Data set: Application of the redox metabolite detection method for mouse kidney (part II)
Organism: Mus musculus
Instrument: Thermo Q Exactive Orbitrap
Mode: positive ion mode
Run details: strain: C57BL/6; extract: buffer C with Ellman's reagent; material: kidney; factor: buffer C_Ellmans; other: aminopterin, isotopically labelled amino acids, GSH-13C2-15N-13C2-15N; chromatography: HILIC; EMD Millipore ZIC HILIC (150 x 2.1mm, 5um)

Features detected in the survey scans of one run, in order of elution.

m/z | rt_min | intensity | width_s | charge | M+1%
304.161 | 11.69 | 5.3e5 | 17 | 1 | 12
247.140 | 11.69 | 4.6e5 | 13 | - | -
132.102 | 11.69 | 2.5e5 | 30 | - | -
276.155 | 11.69 | 2.1e5 | 15 | - | -
122.071 | 11.69 | 1.4e5 | 39 | - | -
300.192 | 11.69 | 9.3e4 | 30 | - | -
746.301 | 11.69 | 6.9e4 | 12 | - | -
486.202 | 11.73 | 2.8e5 | 15 | 1 | 18
590.090 | 11.73 | 2.1e5 | 17 | - | -
602.021 | 11.73 | 1.5e5 | 22 | - | -
266.115 | 11.73 | 1.4e5 | 39 | - | -
221.149 | 11.73 | 8.6e4 | 13 | - | -
612.072 | 11.73 | 6.9e4 | 11 | - | -
238.155 | 11.73 | 6.6e4 | 46 | - | -
242.642 | 11.76 | 9.7e5 | 17 | 2 | 24
484.277 | 11.76 | 2.0e5 | 17 | 1 | 20
746.553 | 11.78 | 6.8e4 | 13 | - | -
292.043 | 11.80 | 2.8e5 | 15 | - | -
363.023 | 11.80 | 2.1e5 | 22 | - | -
307.125 | 11.80 | 1.9e5 | 20 | - | -
296.998 | 11.80 | 1.6e5 | 17 | - | -
385.005 | 11.80 | 1.3e5 | 22 | - | -
307.083 | 11.83 | 6.2e5 | 13 | 2 | 29
316.161 | 11.83 | 5.4e5 | 20 | - | -
635.142 | 11.83 | 3.7e5 | 15 | 1 | 26
577.091 | 11.83 | 2.8e5 | 17 | 1 | 27
249.072 | 11.83 | 2.7e5 | 15 | - | -
621.320 | 11.83 | 2.6e5 | 24 | - | -
684.256 | 11.83 | 2.2e5 | 15 | 1 | 30
689.212 | 11.83 | 2.0e5 | 20 | - | -
322.077 | 11.83 | 1.5e5 | 17 | - | -
669.080 | 11.83 | 1.4e5 | 17 | - | -
544.458 | 11.83 | 1.1e5 | 100 | - | -
338.156 | 11.83 | 9.2e4 | 13 | - | -
733.110 | 11.83 | 8.7e4 | 11 | - | -
671.075 | 11.83 | 7.4e4 | 15 | - | -
253.103 | 11.83 | 7.1e4 | 22 | - | -
370.098 | 11.83 | 6.7e4 | 15 | - | -
621.696 | 11.87 | 1.5e5 | 20 | - | -
164.920 | 11.87 | 1.4e5 | 20 | - | -
709.649 | 11.87 | 1.4e5 | 26 | - | -
711.127 | 11.87 | 1.3e5 | 15 | - | -
275.016 | 11.87 | 8.8e4 | 13 | - | -
142.939 | 11.91 | 6.8e5 | 20 | - | -
262.888 | 11.91 | 2.8e5 | 15 | - | -
621.445 | 11.91 | 2.5e5 | 30 | - | -
202.997 | 11.91 | 7.9e4 | 15 | - | -
278.862 | 11.91 | 6.9e4 | 11 | - | -
317.165 | 11.91 | 6.9e4 | 15 | - | -
218.975 | 11.91 | 6.9e4 | 17 | - | -
386.096 | 11.91 | 6.7e4 | 11 | - | -
176.961 | 11.91 | 6.3e4 | 35 | - | -
444.032 | 11.94 | 8.7e5 | 20 | - | -
709.936 | 11.94 | 5.3e5 | 35 | - | -
710.079 | 11.94 | 4.9e5 | 37 | - | -
487.156 | 11.94 | 4.4e5 | 13 | 1 | 26
621.194 | 11.94 | 2.1e5 | 24 | - | -
349.074 | 11.94 | 9.7e4 | 46 | - | -
426.048 | 11.94 | 8.6e4 | 20 | - | -
208.045 | 11.94 | 7.3e4 | 35 | - | -
384.077 | 11.94 | 6.8e4 | 17 | - | -
710.222 | 11.98 | 4.1e5 | 30 | - | -
709.793 | 11.98 | 3.9e5 | 37 | - | -
621.570 | 11.98 | 2.6e5 | 33 | - | -
710.365 | 11.98 | 2.6e5 | 39 | - | -
466.014 | 11.98 | 2.1e5 | 17 | - | -
320.109 | 11.98 | 2.1e5 | 11 | - | -
828.425 | 11.98 | 2.0e5 | 30 | - | -
337.172 | 11.98 | 1.5e5 | 17 | - | -
302.146 | 11.98 | 1.1e5 | 15 | - | -
363.914 | 11.98 | 1.1e5 | 13 | - | -
262.897 | 11.98 | 9.2e4 | 24 | - | -
398.923 | 11.98 | 6.5e4 | 11 | - | -
556.138 | 12.02 | 9.3e5 | 13 | 1 | 20
827.923 | 12.02 | 2.3e5 | 28 | 3 | 110
578.121 | 12.02 | 1.3e5 | 15 | - | -
827.756 | 12.02 | 1.1e5 | 30 | - | -
710.508 | 12.02 | 1.0e5 | 17 | - | -
445.036 | 12.02 | 9.1e4 | 26 | - | -
304.079 | 12.02 | 9.0e4 | 15 | - | -
230.990 | 12.02 | 6.6e4 | 11 | - | -
993.506 | 12.02 | 6.3e4 | 15 | - | -
215.016 | 12.05 | 5.5e5 | 17 | - | -
180.087 | 12.05 | 4.4e5 | 59 | - | -
166.071 | 12.05 | 1.1e5 | 24 | - | -
308.091 | 12.05 | 8.5e4 | 17 | - | -
256.030 | 12.05 | 7.5e4 | 15 | - | -
229.032 | 12.09 | 2.4e5 | 15 | - | -
828.758 | 12.09 | 8.2e4 | 24 | - | -
413.203 | 12.09 | 6.6e4 | 13 | - | -
290.146 | 12.09 | 6.1e4 | 11 | - | -
132.077 | 12.12 | 6.6e5 | 13 | - | -
217.028 | 12.12 | 4.4e5 | 19 | - | -
442.959 | 12.12 | 3.5e5 | 17 | - | -
828.091 | 12.12 | 3.1e5 | 26 | - | -
221.983 | 12.12 | 2.4e5 | 19 | - | -
203.053 | 12.12 | 1.9e5 | 22 | - | -
206.055 | 12.12 | 1.4e5 | 26 | - | -
477.969 | 12.12 | 1.4e5 | 19 | - | -
384.967 | 12.12 | 1.2e5 | 19 | - | -
436.942 | 12.12 | 7.8e4 | 17 | - | -
291.155 | 12.12 | 6.9e4 | 30 | - | -
335.135 | 12.12 | 6.1e4 | 30 | - | -
322.993 | 12.16 | 4.1e5 | 22 | - | -
301.152 | 12.16 | 3.1e5 | 19 | - | -
376.952 | 12.16 | 1.5e5 | 24 | - | -
181.991 | 12.16 | 1.4e5 | 28 | - | -
381.079 | 12.16 | 1.3e5 | 15 | - | -
188.176 | 12.16 | 1.2e5 | 69 | - | -
376.124 | 12.16 | 9.4e4 | 17 | - | -
454.954 | 12.16 | 8.4e4 | 17 | - | -
333.140 | 12.16 | 6.4e4 | 48 | - | -
240.171 | 12.16 | 6.1e4 | 26 | - | -
304.024 | 12.20 | 2.9e5 | 22 | 1 | 18
320.001 | 12.20 | 2.7e5 | 28 | - | -
499.951 | 12.20 | 2.2e5 | 19 | 1 | 22
259.939 | 12.20 | 2.1e5 | 22 | - | -
399.145 | 12.20 | 1.7e5 | 41 | - | -
476.935 | 12.20 | 1.4e5 | 22 | - | -
189.123 | 12.20 | 9.8e4 | 50 | - | -
404.250 | 12.20 | 8.6e4 | 17 | - | -
281.007 | 12.20 | 8.5e4 | 22 | - | -
375.918 | 12.20 | 7.7e4 | 24 | - | -
382.956 | 12.20 | 7.3e4 | 24 | - | -
240.142 | 12.20 | 7.3e4 | 56 | - | -
578.883 | 12.20 | 6.6e4 | 24 | - | -
434.985 | 12.20 | 6.2e4 | 13 | - | -
504.193 | 12.20 | 6.1e4 | 13 | - | -
464.082 | 12.23 | 9.1e5 | 15 | 1 | 15
266.966 | 12.23 | 4.7e5 | 41 | - | -
142.948 | 12.23 | 4.4e5 | 124 | - | -
464.941 | 12.23 | 4.2e5 | 24 | 1 | 17
296.985 | 12.23 | 4.1e5 | 26 | - | -
640.046 | 12.23 | 3.1e5 | 15 | 1 | 16
278.974 | 12.23 | 2.8e5 | 28 | - | -
606.085 | 12.23 | 2.5e5 | 13 | - | -
486.064 | 12.23 | 2.0e5 | 15 | - | -
322.034 | 12.23 | 1.9e5 | 24 | - | -
483.973 | 12.23 | 1.9e5 | 24 | 1 | 36
488.395 | 12.23 | 1.7e5 | 80 | - | -
348.151 | 12.23 | 1.4e5 | 15 | - | -
679.900 | 12.23 | 1.2e5 | 17 | - | -
710.508 | 12.23 | 1.2e5 | 11 | - | -
458.923 | 12.23 | 1.1e5 | 24 | - | -
662.028 | 12.23 | 1.0e5 | 15 | - | -
310.930 | 12.23 | 9.5e4 | 37 | - | -
628.068 | 12.23 | 9.2e4 | 13 | - | -
360.974 | 12.23 | 9.0e4 | 26 | - | -
663.923 | 12.23 | 6.9e4 | 15 | - | -
562.906 | 12.23 | 6.4e4 | 15 | - | -
617.181 | 12.23 | 6.3e4 | 46 | - | -
411.188 | 12.27 | 7.6e5 | 15 | 1 | 19
375.224 | 12.27 | 3.9e5 | 15 | 1 | 15
415.219 | 12.27 | 2.5e5 | 15 | 1 | 19
363.924 | 12.27 | 2.0e5 | 28 | - | -
206.152 | 12.27 | 1.9e5 | 24 | - | -
188.115 | 12.27 | 1.6e5 | 17 | - | -
288.948 | 12.27 | 1.6e5 | 35 | - | -
230.027 | 12.27 | 1.2e5 | 35 | - | -
220.925 | 12.27 | 1.2e5 | 52 | - | -
353.003 | 12.27 | 9.2e4 | 22 | - | -
371.014 | 12.27 | 8.7e4 | 15 | - | -
246.001 | 12.27 | 8.2e4 | 39 | - | -
317.150 | 12.27 | 7.4e4 | 43 | - | -
398.934 | 12.27 | 7.2e4 | 26 | - | -
685.917 | 12.27 | 6.8e4 | 15 | - | -
353.121 | 12.27 | 6.4e4 | 26 | - | -
234.077 | 12.30 | 6.1e5 | 33 | 1 | 8
261.121 | 12.30 | 1.1e5 | 39 | - | -
232.043 | 12.30 | 9.4e4 | 33 | - | -
205.155 | 12.30 | 7.3e4 | 41 | - | -
283.993 | 12.30 | 6.4e4 | 33 | - | -
406.146 | 12.34 | 9.2e5 | 15 | 1 | 17
280.092 | 12.34 | 1.9e5 | 9 | - | -
400.146 | 12.34 | 1.1e5 | 17 | - | -
175.119 | 12.34 | 7.0e4 | 20 | - | -
214.032 | 12.34 | 6.8e4 | 37 | - | -
262.907 | 12.34 | 6.5e4 | 41 | - | -
429.198 | 12.38 | 4.9e5 | 17 | 1 | 22
428.128 | 12.38 | 2.1e5 | 15 | - | -
147.113 | 12.38 | 1.3e5 | 33 | - | -
742.202 | 12.41 | 2.5e5 | 15 | 1 | 35
250.051 | 12.41 | 1.9e5 | 33 | - | -
302.989 | 12.41 | 1.3e5 | 17 | - | -
116.107 | 12.41 | 1.0e5 | 54 | - | -
295.951 | 12.41 | 9.1e4 | 20 | - | -
318.967 | 12.41 | 8.3e4 | 26 | - | -
226.180 | 12.41 | 7.9e4 | 250 | - | -
451.180 | 12.41 | 7.1e4 | 13 | - | -
343.913 | 12.41 | 6.8e4 | 13 | - | -
627.201 | 12.45 | 7.0e5 | 15 | 1 | 22
371.604 | 12.45 | 2.2e5 | 13 | 2 | 30
283.957 | 12.45 | 1.2e5 | 17 | - | -
649.184 | 12.45 | 1.1e5 | 15 | - | -
224.139 | 12.45 | 6.9e4 | 17 | - | -
112.087 | 12.48 | 2.7e5 | 37 | - | -
132.077 | 12.52 | 4.7e5 | 20 | - | -
340.020 | 12.56 | 6.2e4 | 11 | - | -
341.003 | 12.59 | 5.7e5 | 15 | - | -
362.985 | 12.59 | 2.6e5 | 17 | - | -
358.030 | 12.59 | 1.5e5 | 15 | - | -
676.503 | 12.59 | 1.0e5 | 13 | - | -
732.295 | 12.63 | 7.8e5 | 33 | - | -
676.195 | 12.63 | 4.2e5 | 9 | - | -
676.119 | 12.63 | 3.1e5 | 24 | - | -
676.042 | 12.63 | 3.0e5 | 20 | - | -
676.349 | 12.63 | 2.3e5 | 13 | - | -
246.181 | 12.63 | 1.2e5 | 24 | - | -
209.128 | 12.63 | 1.0e5 | 22 | - | -
976.613 | 12.63 | 9.0e4 | 9 | - | -
468.209 | 12.63 | 7.7e4 | 11 | - | -
732.378 | 12.67 | 9.2e5 | 35 | - | -
732.211 | 12.67 | 5.4e5 | 31 | 3 | 171
732.712 | 12.67 | 5.0e5 | 33 | - | -
878.753 | 12.67 | 3.4e5 | 31 | - | -
799.412 | 12.67 | 2.8e5 | 15 | - | -
878.452 | 12.67 | 1.9e5 | 31 | - | -
976.390 | 12.67 | 1.9e5 | 22 | - | -
734.292 | 12.67 | 7.8e4 | 13 | - | -
498.220 | 12.67 | 6.5e4 | 13 | - | -
798.775 | 12.70 | 8.2e5 | 31 | - | -
976.723 | 12.70 | 1.0e5 | 13 | - | -
799.139 | 12.74 | 7.8e5 | 31 | - | -
732.628 | 12.74 | 7.4e5 | 31 | - | -
799.230 | 12.74 | 5.0e5 | 35 | - | -
798.684 | 12.74 | 4.8e5 | 31 | - | -
878.852 | 12.74 | 4.4e5 | 20 | - | -
878.652 | 12.74 | 3.8e5 | 31 | - | -
799.321 | 12.74 | 3.7e5 | 28 | - | -
732.127 | 12.74 | 2.5e5 | 22 | - | -
676.272 | 12.74 | 2.3e5 | 28 | - | -
732.962 | 12.74 | 1.6e5 | 17 | - | -
798.502 | 12.74 | 1.5e5 | 11 | - | -
365.056 | 12.74 | 1.3e5 | 15 | - | -
879.153 | 12.74 | 9.8e4 | 13 | - | -
744.965 | 12.74 | 7.8e4 | 9 | - | -
234.185 | 12.74 | 6.4e4 | 211 | - | -
799.048 | 12.78 | 8.8e5 | 31 | - | -
625.007 | 12.78 | 6.6e5 | 20 | 1 | 22
163.108 | 12.78 | 6.3e5 | 24 | - | -
343.074 | 12.78 | 5.9e5 | 15 | 1 | 10
581.042 | 12.78 | 4.1e5 | 15 | 1 | 25
732.795 | 12.78 | 3.2e5 | 37 | - | -
618.989 | 12.78 | 2.4e5 | 17 | - | -
878.552 | 12.78 | 2.4e5 | 28 | 2 | 78
646.989 | 12.78 | 1.8e5 | 20 | - | -
976.169 | 12.78 | 1.8e5 | 28 | 3 | 92
976.057 | 12.78 | 1.6e5 | 28 | - | -
640.972 | 12.78 | 1.4e5 | 20 | - | -
190.157 | 12.78 | 8.9e4 | 17 | - | -
422.036 | 12.81 | 4.4e5 | 17 | - | -
166.071 | 12.81 | 2.9e5 | 7 | - | -
364.065 | 12.81 | 2.6e5 | 7 | - | -
878.953 | 12.81 | 2.4e5 | 35 | - | -
891.357 | 12.81 | 2.2e5 | 24 | 2 | 67
798.593 | 12.81 | 2.1e5 | 28 | - | -
732.879 | 12.81 | 2.0e5 | 28 | - | -
891.458 | 12.81 | 2.0e5 | 33 | 2 | 60
685.969 | 12.81 | 1.8e5 | 24 | - | -
891.558 | 12.81 | 1.8e5 | 26 | - | -
686.046 | 12.81 | 1.7e5 | 20 | - | -
118.086 | 12.81 | 1.7e5 | 9 | - | -
144.065 | 12.81 | 1.4e5 | 7 | - | -
990.398 | 12.81 | 1.3e5 | 11 | - | -
975.947 | 12.81 | 1.1e5 | 22 | 3 | 189
189.169 | 12.81 | 7.7e4 | 9 | - | -
214.180 | 12.81 | 6.5e4 | 342 | - | -
742.882 | 12.85 | 3.0e5 | 24 | - | -
132.102 | 12.85 | 1.7e5 | 39 | - | -
742.799 | 12.85 | 1.6e5 | 13 | - | -
891.758 | 12.85 | 1.5e5 | 33 | - | -
164.128 | 12.85 | 6.5e4 | 61 | - | -
810.690 | 12.88 | 7.8e5 | 28 | - | -
810.598 | 12.88 | 7.5e5 | 31 | - | -
743.133 | 12.88 | 6.8e5 | 31 | - | -
742.966 | 12.88 | 4.2e5 | 28 | 3 | 109
810.326 | 12.88 | 3.6e5 | 26 | - | -
810.963 | 12.88 | 2.6e5 | 35 | - | -
743.466 | 12.88 | 2.4e5 | 24 | - | -
743.550 | 12.88 | 2.0e5 | 15 | - | -
811.144 | 12.88 | 1.5e5 | 7 | - | -
686.276 | 12.88 | 1.2e5 | 17 | - | -
990.507 | 12.88 | 9.3e4 | 28 | - | -
810.507 | 12.92 | 7.8e5 | 24 | - | -
810.417 | 12.92 | 6.2e5 | 24 | - | -
115.087 | 12.92 | 5.9e5 | 20 | - | -
743.216 | 12.92 | 4.8e5 | 28 | - | -
810.235 | 12.92 | 2.2e5 | 22 | - | -
686.122 | 12.92 | 1.6e5 | 17 | - | -
685.893 | 12.92 | 1.2e5 | 20 | - | -
990.620 | 12.92 | 1.0e5 | 15 | - | -
70.065 | 12.92 | 9.0e4 | 24 | - | -
743.049 | 12.96 | 6.5e5 | 26 | - | -
810.781 | 12.96 | 5.8e5 | 28 | - | -
810.872 | 12.96 | 4.5e5 | 22 | - | -
743.383 | 12.96 | 3.7e5 | 15 | - | -
811.054 | 12.96 | 1.1e5 | 20 | - | -
218.150 | 12.96 | 8.8e4 | 20 | - | -
891.658 | 12.99 | 2.2e5 | 11 | - | -
686.201 | 12.99 | 1.8e5 | 24 | - | -
347.229 | 13.07 | 9.0e5 | 22 | 1 | 17
258.110 | 13.07 | 8.7e5 | 9 | - | -
357.224 | 13.07 | 2.1e5 | 20 | - | -
177.123 | 13.07 | 1.6e5 | 22 | - | -
676.426 | 13.07 | 9.5e4 | 9 | - | -
185.128 | 13.10 | 8.5e4 | 31 | - | -
676.272 | 13.14 | 8.8e4 | 11 | - | -
275.208 | 13.18 | 2.0e5 | 42 | - | -
289.150 | 13.18 | 1.8e5 | 28 | - | -
790.348 | 13.18 | 1.1e5 | 9 | - | -
878.953 | 13.18 | 9.7e4 | 9 | - | -
198.906 | 13.18 | 8.7e4 | 82 | - | -
176.924 | 13.18 | 6.4e4 | 66 | - | -
141.051 | 13.18 | 6.4e4 | 327 | - | -
369.250 | 13.21 | 4.3e5 | 26 | 1 | 18
151.626 | 13.21 | 4.1e5 | 24 | - | -
790.280 | 13.21 | 6.1e4 | 13 | - | -
164.930 | 13.25 | 2.3e5 | 84 | - | -
798.682 | 13.29 | 1.6e5 | 17 | - | -
189.135 | 13.32 | 2.5e5 | 28 | - | -
322.910 | 13.32 | 6.5e4 | 87 | - | -
179.128 | 13.36 | 1.1e5 | 33 | - | -
144.102 | 13.36 | 1.0e5 | 26 | - | -
357.249 | 13.39 | 7.2e5 | 26 | 1 | 17
242.161 | 13.43 | 1.5e5 | 20 | - | -
743.300 | 13.47 | 8.9e4 | 9 | - | -
186.912 | 13.47 | 8.3e4 | 76 | - | -
132.077 | 13.50 | 3.6e5 | 9 | - | -
329.218 | 13.50 | 2.7e5 | 22 | 1 | 17
261.192 | 13.50 | 2.4e5 | 28 | 1 | 12
166.072 | 13.54 | 6.1e4 | 17 | - | -
252.134 | 13.58 | 1.7e5 | 22 | - | -
104.107 | 13.65 | 9.0e5 | 9 | - | -
132.077 | 13.65 | 4.9e5 | 9 | - | -
319.161 | 13.65 | 2.2e5 | 39 | - | -
487.214 | 13.65 | 1.9e5 | 20 | 1 | 20
347.142 | 13.69 | 4.5e5 | 22 | 1 | 12
799.230 | 13.69 | 7.8e4 | 13 | - | -
369.124 | 13.72 | 6.9e4 | 22 | - | -
659.827 | 13.72 | 6.4e4 | 9 | - | -
128.953 | 13.76 | 8.1e5 | 119 | - | -
779.519 | 13.83 | 1.0e5 | 41 | - | -
157.170 | 13.87 | 9.6e4 | 84 | - | -
162.076 | 13.90 | 7.6e5 | 9 | - | -
148.060 | 13.90 | 7.2e5 | 9 | - | -
348.070 | 13.90 | 6.8e5 | 9 | - | -
130.050 | 13.90 | 4.5e5 | 9 | - | -
714.560 | 13.90 | 2.4e5 | 33 | - | -
118.086 | 13.90 | 1.2e5 | 7 | - | -
881.716 | 13.90 | 1.1e5 | 7 | - | -
659.903 | 13.90 | 1.1e5 | 21 | - | -
203.150 | 13.90 | 6.9e4 | 20 | - | -
142.026 | 13.90 | 6.8e4 | 9 | - | -
304.198 | 13.90 | 6.2e4 | 15 | - | -
779.703 | 13.94 | 9.8e4 | 18 | - | -
933.232 | 13.94 | 9.2e4 | 7 | - | -
835.206 | 13.94 | 8.7e4 | 10 | - | -
714.727 | 13.98 | 4.4e5 | 28 | - | -
714.644 | 13.98 | 3.0e5 | 28 | - | -
307.161 | 13.98 | 2.1e5 | 35 | - | -
779.611 | 13.98 | 1.3e5 | 37 | - | -
755.854 | 13.98 | 6.5e4 | 7 | - | -
356.158 | 13.98 | 6.2e4 | 72 | - | -
714.392 | 13.98 | 6.1e4 | 21 | - | -
933.582 | 14.01 | 2.0e5 | 15 | - | -
714.477 | 14.01 | 1.5e5 | 26 | - | -
933.346 | 14.01 | 1.4e5 | 27 | - | -
659.748 | 14.01 | 1.2e5 | 21 | - | -
755.949 | 14.04 | 1.1e5 | 8 | - | -
835.416 | 14.04 | 8.9e4 | 10 | - | -
835.153 | 14.04 | 8.7e4 | 25 | - | -
793.594 | 14.04 | 8.7e4 | 11 | - | -
177.102 | 14.06 | 2.8e5 | 55 | - | -
991.679 | 14.06 | 2.1e5 | 22 | - | -
225.052 | 14.06 | 1.7e5 | 21 | - | -
991.555 | 14.06 | 1.2e5 | 22 | - | -
991.804 | 14.06 | 1.0e5 | 11 | - | -
147.106 | 14.06 | 1.0e5 | 7 | - | -
835.260 | 14.06 | 8.2e4 | 12 | - | -
659.671 | 14.06 | 7.4e4 | 22 | - | -
835.311 | 14.06 | 6.5e4 | 12 | - | -
160.076 | 14.09 | 7.3e5 | 56 | 1 | 11
714.811 | 14.09 | 2.8e5 | 30 | - | -
129.102 | 14.09 | 2.6e5 | 21 | - | -
991.616 | 14.09 | 1.5e5 | 17 | - | -
705.140 | 14.09 | 1.3e5 | 27 | - | -
226.086 | 14.09 | 1.2e5 | 22 | - | -
991.744 | 14.09 | 1.1e5 | 25 | - | -
881.606 | 14.09 | 1.1e5 | 29 | - | -
715.062 | 14.09 | 1.1e5 | 17 | - | -
881.438 | 14.09 | 1.0e5 | 25 | - | -
755.806 | 14.09 | 9.6e4 | 16 | - | -
933.698 | 14.09 | 8.6e4 | 9 | - | -
297.041 | 14.09 | 8.3e4 | 22 | - | -
203.070 | 14.09 | 6.2e4 | 22 | - | -
169.095 | 14.11 | 7.7e5 | 22 | - | -
155.127 | 14.11 | 7.1e5 | 22 | - | -
132.077 | 14.11 | 6.7e5 | 6 | - | -
260.171 | 14.11 | 6.5e5 | 24 | 1 | 13
191.077 | 14.11 | 4.8e5 | 21 | 1 | 8
